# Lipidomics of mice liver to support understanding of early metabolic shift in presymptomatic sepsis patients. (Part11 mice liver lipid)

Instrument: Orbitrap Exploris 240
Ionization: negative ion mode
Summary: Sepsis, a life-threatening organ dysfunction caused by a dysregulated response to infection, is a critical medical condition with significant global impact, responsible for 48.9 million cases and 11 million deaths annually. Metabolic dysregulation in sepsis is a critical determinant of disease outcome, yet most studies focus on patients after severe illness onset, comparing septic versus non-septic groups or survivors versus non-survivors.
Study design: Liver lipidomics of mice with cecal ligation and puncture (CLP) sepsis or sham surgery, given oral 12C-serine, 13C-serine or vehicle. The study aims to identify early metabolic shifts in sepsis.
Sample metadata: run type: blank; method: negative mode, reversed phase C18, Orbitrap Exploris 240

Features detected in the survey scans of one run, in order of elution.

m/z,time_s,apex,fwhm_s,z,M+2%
482.870,826,3.2e4,11,-,-
550.857,826,3.2e4,13,-,-
832.768,826,3.1e4,16,-,-
556.808,826,3.1e4,9,-,-
582.813,826,3.0e4,30,-,-
520.837,826,2.5e4,15,-,-
657.827,827,3.0e4,18,-,-
662.828,827,2.9e4,10,-,-
308.935,827,2.5e4,18,-,-
728.812,828,3.9e4,18,-,-
340.203,828,2.7e4,10,-,-
860.781,828,2.8e4,4,-,-
527.447,830,3.0e4,8,-,-
622.857,830,2.8e4,11,-,-
695.547,830,2.6e4,9,-,-
722.417,831,2.7e4,15,-,-
230.843,831,2.5e4,39,-,-
737.594,832,4.2e4,11,1,-
432.861,832,3.0e4,16,-,-
672.858,833,2.8e4,14,-,-
760.769,833,2.7e4,13,-,-
854.761,835,3.5e4,5,-,-
844.801,835,2.6e4,10,-,-
389.891,835,2.5e4,11,-,-
1248.311,836,3.8e4,3,1,-
694.780,836,2.9e4,37,-,-
651.812,836,2.7e4,16,-,-
442.834,836,2.6e4,16,-,-
900.757,836,2.5e4,7,-,-
610.561,838,2.5e4,27,-,-
786.775,838,3.6e4,28,-,-
379.920,838,3.2e4,36,-,-
834.770,838,2.7e4,7,-,-
295.955,838,2.6e4,16,-,-
503.882,839,2.9e4,14,-,-
390.892,839,2.7e4,45,-,-
203.060,840,3.1e4,22,-,-
205.988,840,2.5e4,53,-,-
627.558,841,3.5e4,11,-,-
374.846,841,2.7e4,22,-,-
496.833,841,2.7e4,24,-,-
650.566,842,4.7e4,8,-,-
654.579,842,3.7e4,5,-,-
293.179,842,3.0e4,24,-,-
709.563,842,2.8e4,10,-,-
365.140,842,2.4e4,33,-,-
618.845,842,2.6e4,30,-,-
306.859,842,2.5e4,28,-,-
772.797,843,3.0e4,9,-,-
558.807,843,2.6e4,20,-,-
720.371,844,5.5e4,3,-,-
265.904,844,2.6e4,61,-,-
590.824,844,2.6e4,31,-,-
581.526,844,4.0e4,49,-,-
512.167,844,2.6e4,14,-,-
222.028,845,3.4e4,61,-,-
642.836,845,2.9e4,36,-,-
764.781,845,2.9e4,14,-,-
718.788,845,3.8e4,35,-,-
896.744,845,3.0e4,7,-,-
297.003,845,2.5e4,11,-,-
203.941,845,2.4e4,17,-,-
679.368,846,4.8e4,32,-,-
645.858,846,2.6e4,3,-,-
206.979,847,2.5e4,20,-,-
452.863,847,3.5e4,24,-,-
308.935,848,2.7e4,23,-,-
756.755,849,2.9e4,5,-,-
624.795,849,2.6e4,14,-,-
238.871,849,2.6e4,6,-,-
309.174,850,2.9e4,38,-,-
743.138,850,2.5e4,7,-,-
292.870,851,2.9e4,42,-,-
652.800,851,2.6e4,7,-,-
840.785,851,2.4e4,11,-,-
594.504,851,2.7e4,23,-,-
832.770,851,2.5e4,9,-,-
1392.296,852,4.0e4,3,1,-
790.784,852,2.8e4,10,-,-
507.875,853,2.7e4,48,-,-
834.771,853,2.6e4,26,-,-
700.797,853,2.6e4,22,-,-
326.905,853,2.5e4,7,-,-
786.774,853,2.5e4,12,-,-
244.888,854,3.4e4,29,-,-
313.881,854,2.5e4,13,-,-
828.757,855,3.7e4,11,-,-
922.751,855,2.7e4,8,-,-
680.370,856,2.9e4,57,-,-
429.876,857,2.6e4,7,-,-
854.766,857,2.6e4,17,-,-
297.004,857,2.5e4,17,-,-
860.779,858,3.5e4,11,-,-
782.762,858,3.3e4,16,-,-
288.858,858,2.5e4,20,-,-
203.941,859,3.3e4,17,-,-
808.765,859,2.7e4,10,-,-
610.561,859,2.5e4,13,-,-
618.844,859,2.5e4,17,-,-
257.919,859,2.5e4,15,-,-
581.563,859,3.6e4,3,-,-
355.158,859,2.8e4,18,-,-
286.862,859,2.8e4,4,-,-
577.870,859,2.5e4,3,-,-
765.624,860,3.6e4,11,-,-
760.768,860,2.9e4,16,-,-
583.886,860,2.8e4,29,-,-
754.657,861,3.1e4,7,-,-
386.861,861,2.5e4,24,-,-
620.844,862,3.7e4,28,-,-
550.858,862,3.2e4,28,-,-
661.840,862,3.0e4,38,-,-
737.594,862,2.7e4,25,-,-
453.867,863,3.9e4,15,-,-
208.936,863,2.5e4,13,-,-
537.858,863,4.0e4,22,-,-
677.545,863,3.0e4,11,-,-
365.140,863,2.8e4,26,-,-
478.391,863,2.5e4,5,-,-
414.912,864,2.5e4,31,-,-
906.770,865,3.6e4,6,-,-
650.800,865,3.3e4,24,-,-
414.882,865,2.9e4,14,-,-
796.800,866,3.4e4,27,-,-
525.866,866,2.9e4,37,-,-
296.951,866,2.7e4,44,-,-
334.897,866,2.6e4,86,-,-
854.829,867,2.9e4,28,-,-
208.977,867,2.8e4,13,-,-
442.833,867,2.5e4,7,-,-
246.936,867,2.4e4,5,-,-
628.873,867,4.7e4,69,-,-
379.932,867,3.5e4,5,-,-
735.844,867,3.1e4,11,-,-
710.823,867,2.6e4,11,-,-
324.869,867,2.5e4,21,-,-
661.839,869,2.9e4,13,-,-
455.864,869,2.6e4,11,-,-
227.495,870,2.6e4,15,-,-
714.776,871,2.4e4,16,-,-
386.862,872,2.7e4,9,-,-
605.888,872,2.5e4,32,-,-
691.537,873,4.5e4,52,-,-
860.778,873,3.5e4,26,-,-
355.101,873,3.0e4,3,-,-
411.882,873,3.0e4,19,-,-
293.178,873,2.8e4,13,-,-
793.800,874,3.8e4,5,-,-
469.870,874,3.4e4,14,-,-
447.144,874,2.9e4,9,-,-
842.795,874,2.5e4,22,-,-
414.912,874,2.5e4,14,-,-
646.788,875,3.3e4,19,-,-
315.041,875,2.4e4,9,-,-
748.404,875,3.6e4,3,-,-
208.936,875,2.9e4,12,-,-
272.959,876,3.1e4,76,-,-
503.882,877,2.8e4,37,-,-
515.897,877,2.7e4,9,-,-
692.540,877,2.6e4,13,-,-
494.106,877,2.9e4,8,-,-
537.858,878,2.7e4,14,-,-
834.772,878,2.6e4,9,-,-
719.798,879,2.9e4,10,-,-
650.567,879,2.8e4,24,-,-
507.294,879,2.5e4,26,-,-
558.806,879,2.5e4,3,-,-
774.807,880,3.7e4,32,-,-
452.864,880,2.9e4,32,-,-
750.807,880,2.7e4,3,-,-
295.043,882,3.1e4,18,-,-
605.844,882,3.0e4,10,-,-
252.927,882,2.6e4,14,-,-
710.825,883,3.2e4,7,-,-
312.875,883,3.1e4,20,-,-
725.814,883,3.1e4,25,-,-
340.203,883,2.8e4,15,-,-
328.904,884,3.1e4,67,-,-
663.844,884,2.7e4,13,-,-
642.836,884,4.1e4,30,-,-
482.870,884,3.1e4,92,-,-
290.934,884,2.7e4,27,-,-
854.830,884,2.5e4,7,-,-
302.899,885,4.7e4,20,-,-
379.920,885,3.0e4,11,-,-
728.813,886,3.3e4,30,-,-
782.762,886,3.0e4,28,-,-
520.838,886,3.9e4,21,-,-
786.774,886,3.5e4,29,-,-
494.106,886,2.8e4,3,-,-
495.847,886,2.7e4,5,-,-
485.886,886,2.6e4,5,-,-
731.832,886,2.5e4,5,-,-
231.918,887,2.5e4,22,-,-
682.818,888,3.5e4,22,-,-
404.882,889,3.4e4,14,-,-
658.812,889,2.8e4,7,-,-
393.894,889,2.8e4,13,-,-
344.135,889,2.5e4,5,-,-
599.565,890,3.5e4,4,-,-
626.584,890,3.8e4,3,-,-
825.414,890,3.0e4,3,-,-
718.788,890,2.6e4,36,-,-
585.828,890,2.6e4,5,-,-
280.905,890,2.6e4,3,-,-
922.401,890,2.5e4,3,-,-
673.833,890,2.4e4,9,-,-
414.882,891,2.6e4,27,-,-
624.861,892,3.6e4,36,-,-
796.800,892,3.0e4,19,-,-
396.000,892,2.6e4,14,-,-
458.865,892,3.5e4,43,-,-
614.831,892,3.3e4,8,-,-
583.886,892,3.0e4,9,-,-
631.820,892,2.5e4,13,-,-
834.771,893,3.3e4,22,-,-
756.671,894,4.4e4,5,-,-
463.896,894,5.6e4,62,-,-
696.861,894,3.5e4,53,-,-
764.849,894,3.0e4,15,-,-
271.921,894,2.6e4,25,-,-
756.821,894,2.5e4,7,-,-
593.122,895,3.4e4,134,-,-
776.572,895,3.0e4,5,-,-
875.587,895,3.0e4,6,-,-
292.870,895,2.7e4,14,-,-
740.780,895,2.5e4,9,-,-
760.772,895,2.5e4,10,-,-
605.845,896,3.4e4,44,-,-
515.898,896,3.2e4,28,-,-
315.877,896,2.6e4,36,-,-
850.748,897,3.3e4,9,-,-
743.139,897,2.7e4,7,-,-
460.104,898,3.1e4,32,-,-
425.865,898,3.0e4,5,-,-
906.770,898,2.6e4,5,-,-
651.874,898,2.6e4,28,-,-
222.028,898,2.8e4,86,-,-
313.880,900,3.2e4,25,-,-
762.771,900,2.6e4,30,-,-
309.174,900,2.5e4,24,-,-
721.801,901,2.8e4,20,-,-
475.887,901,2.8e4,28,-,-
401.883,902,2.5e4,20,-,-
842.796,902,2.7e4,17,-,-
776.435,903,3.4e4,3,-,-
520.838,903,2.9e4,21,-,-
552.856,904,3.0e4,23,-,-
729.178,904,2.5e4,5,-,-
696.651,904,2.5e4,4,-,-
721.415,904,4.9e4,26,-,-
362.874,904,3.0e4,27,-,-
768.784,904,2.7e4,6,-,-
830.758,904,2.5e4,7,-,-
730.648,905,2.8e4,7,-,-
740.678,905,3.0e4,19,1,-
757.670,905,2.8e4,9,-,-
580.865,906,3.5e4,8,-,-
315.041,906,2.6e4,22,-,-
854.829,907,3.7e4,22,-,-
753.653,907,2.7e4,5,-,-
296.951,907,3.0e4,35,-,-
735.844,908,4.2e4,11,-,-
621.861,908,2.8e4,19,-,-
255.822,908,2.7e4,24,-,-
309.174,909,3.1e4,22,-,-
593.854,909,2.7e4,20,-,-
803.831,909,3.1e4,20,-,-
916.802,909,2.5e4,9,-,-
449.312,909,2.5e4,13,-,-
447.143,909,2.4e4,18,-,-
422.230,910,2.9e4,4,-,-
840.787,910,2.6e4,12,-,-
228.846,910,2.6e4,30,-,-
461.116,910,2.5e4,8,-,-
478.390,910,2.4e4,16,-,-
652.801,911,3.6e4,11,-,-
725.815,911,3.3e4,32,-,-
286.862,911,3.1e4,40,-,-
778.811,911,3.0e4,9,-,-
590.823,911,2.7e4,15,-,-
615.844,911,2.5e4,21,-,-
507.294,911,2.7e4,15,-,-
289.938,912,2.8e4,28,-,-
585.828,912,2.7e4,28,-,-
579.812,912,2.4e4,7,-,-
496.833,913,2.9e4,38,-,-
692.782,913,2.4e4,4,-,-
673.874,914,2.6e4,28,-,-
205.988,915,2.8e4,11,-,-
854.828,916,2.7e4,10,-,-
620.844,917,3.6e4,37,-,-
206.942,917,3.0e4,31,-,-
714.775,917,3.1e4,16,-,-
626.797,917,3.1e4,11,-,-
469.870,917,2.5e4,17,-,-
686.832,917,2.5e4,16,-,-
782.762,918,3.5e4,5,-,-
753.655,918,2.5e4,3,-,-
653.814,918,2.4e4,16,-,-
774.675,919,3.6e4,11,-,-
355.158,919,2.9e4,13,-,-
796.801,919,2.7e4,18,-,-
784.703,920,4.3e4,4,1,-
614.830,920,2.5e4,14,-,-
678.803,921,3.5e4,7,-,-
763.577,921,3.5e4,59,-,-
792.860,921,3.2e4,19,-,-
428.845,921,2.6e4,59,-,-
447.910,921,2.4e4,7,-,-
647.800,922,2.5e4,21,-,-
798.806,923,3.3e4,12,-,-
362.874,923,3.2e4,14,-,-
637.834,923,2.9e4,11,-,-
834.772,923,3.4e4,43,-,-
728.813,924,3.0e4,18,-,-
553.874,924,2.7e4,18,-,-
324.869,924,2.7e4,10,-,-
523.851,924,2.5e4,7,-,-
692.848,924,2.5e4,17,-,-
750.804,924,2.5e4,5,-,-
340.203,925,2.9e4,22,-,-
305.937,925,2.6e4,5,-,-
402.885,926,4.9e4,15,-,-
699.807,926,3.1e4,12,-,-
638.830,926,2.6e4,7,-,-
203.941,927,2.7e4,41,-,-
794.726,927,2.6e4,9,-,-
575.863,927,3.5e4,7,-,-
688.833,927,2.6e4,5,-,-
496.833,927,2.5e4,7,-,-
385.939,927,2.5e4,14,-,-
292.870,928,2.7e4,9,-,-
838.783,929,4.2e4,15,-,-
494.106,929,3.2e4,10,-,-
724.682,929,2.8e4,3,-,-
729.178,929,2.8e4,6,-,-
458.866,929,3.8e4,32,-,-
550.857,929,2.8e4,9,-,-
781.686,930,4.9e4,9,1,-
393.893,930,3.4e4,16,-,-
758.679,930,3.0e4,12,-,-
227.496,930,2.9e4,9,-,-
870.804,930,2.6e4,24,-,-
785.701,931,4.2e4,6,-,-
875.587,931,4.0e4,13,-,-
836.697,931,3.4e4,5,-,-
611.833,931,3.0e4,9,-,-
305.926,931,2.6e4,16,-,-
205.988,931,3.0e4,41,-,-
447.143,932,3.4e4,20,-,-
918.740,932,2.7e4,7,-,-
257.919,933,2.9e4,32,-,-
689.848,933,2.4e4,7,-,-
618.845,934,3.0e4,63,-,-
679.818,934,2.8e4,4,-,-
710.824,935,3.3e4,31,-,-
651.874,935,2.7e4,14,-,-
297.869,935,2.6e4,6,-,-
803.831,935,2.6e4,3,-,-
390.892,935,3.2e4,72,-,-
806.627,936,4.5e4,32,-,-
216.937,936,5.6e4,165,-,-
553.874,936,4.0e4,4,-,-
496.833,936,3.9e4,3,-,-
272.959,936,3.0e4,12,-,-
469.870,936,3.0e4,44,-,-
620.845,937,3.3e4,9,-,-
661.840,937,2.6e4,16,-,-
529.147,937,2.6e4,11,-,-
614.831,937,2.5e4,10,-,-
364.938,938,4.2e4,20,-,-
292.870,938,3.2e4,9,-,-
699.807,938,2.9e4,7,-,-
461.115,938,2.7e4,7,-,-
873.611,938,3.7e4,17,-,-
646.786,938,3.0e4,9,-,-
767.792,938,2.7e4,5,-,-
396.891,939,4.3e4,10,-,-
924.755,939,2.7e4,5,-,-
803.832,939,2.6e4,7,-,-
653.816,939,2.5e4,16,-,-
656.815,940,5.4e4,22,-,-
366.874,940,3.7e4,45,-,-
877.663,940,3.3e4,6,-,-
365.140,940,2.6e4,8,-,-
453.926,940,2.5e4,18,-,-
808.834,940,3.0e4,9,-,-
203.941,941,3.0e4,25,-,-
848.813,942,3.7e4,51,-,-
428.845,942,2.9e4,24,-,-
770.797,942,5.5e4,19,-,-
860.778,942,3.8e4,45,-,-
583.887,942,3.5e4,5,-,-
460.104,942,3.2e4,32,-,-
796.800,942,2.7e4,14,-,-
586.811,942,2.6e4,7,-,-
638.827,943,3.8e4,14,-,-
489.214,943,2.5e4,6,-,-
239.067,943,2.4e4,13,-,-
